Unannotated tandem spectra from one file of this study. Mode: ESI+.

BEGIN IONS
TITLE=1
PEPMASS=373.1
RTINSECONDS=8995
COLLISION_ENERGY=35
357.0 100
372.8 13
260.0 7
355.1 6
259.1 4
349.8 4
331.9 3
299.0 3
128.8 3
329.0 2
END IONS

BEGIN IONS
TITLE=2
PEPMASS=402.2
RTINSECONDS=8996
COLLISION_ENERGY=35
384.0 100
360.9 76
379.0 65
378.3 54
359.9 33
338.1 31
285.7 29
341.9 29
385.1 27
273.9 24
END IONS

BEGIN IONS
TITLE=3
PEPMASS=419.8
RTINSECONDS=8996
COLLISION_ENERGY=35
274.6 100
148.9 43
293.0 41
395.8 23
401.3 21
127.0 21
347.2 20
378.1 20
419.4 19
330.0 18
END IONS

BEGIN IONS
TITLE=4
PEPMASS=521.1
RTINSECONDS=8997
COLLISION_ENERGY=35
504.1 100
298.9 71
505.0 53
299.8 50
282.1 34
281.1 34
300.9 25
283.2 13
298.2 11
503.2 10
END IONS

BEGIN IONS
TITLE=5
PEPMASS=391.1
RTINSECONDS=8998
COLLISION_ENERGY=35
148.9 100
278.9 38
166.8 23
367.7 14
350.0 12
346.6 10
316.9 8
373.1 8
372.3 8
315.1 8
END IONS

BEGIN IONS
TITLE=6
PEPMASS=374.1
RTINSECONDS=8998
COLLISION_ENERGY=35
373.8 100
355.9 55
329.9 49
332.9 35
358.2 33
350.7 32
331.0 28
329.3 21
302.1 20
348.8 17
END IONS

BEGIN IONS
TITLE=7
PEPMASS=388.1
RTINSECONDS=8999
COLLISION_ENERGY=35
369.9 100
388.0 91
328.1 69
371.0 56
364.8 54
343.8 52
316.0 46
347.0 43
318.0 34
316.9 34
END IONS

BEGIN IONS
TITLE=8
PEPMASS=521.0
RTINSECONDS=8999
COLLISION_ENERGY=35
504.0 100
299.8 65
298.8 53
281.1 36
282.1 34
505.0 33
300.9 21
283.2 11
503.0 10
416.1 8
END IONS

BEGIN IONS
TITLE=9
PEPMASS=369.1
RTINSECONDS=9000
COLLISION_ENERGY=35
368.8 100
325.1 67
350.9 58
326.9 48
345.8 31
327.9 22
298.9 18
344.2 17
313.3 17
341.1 16
END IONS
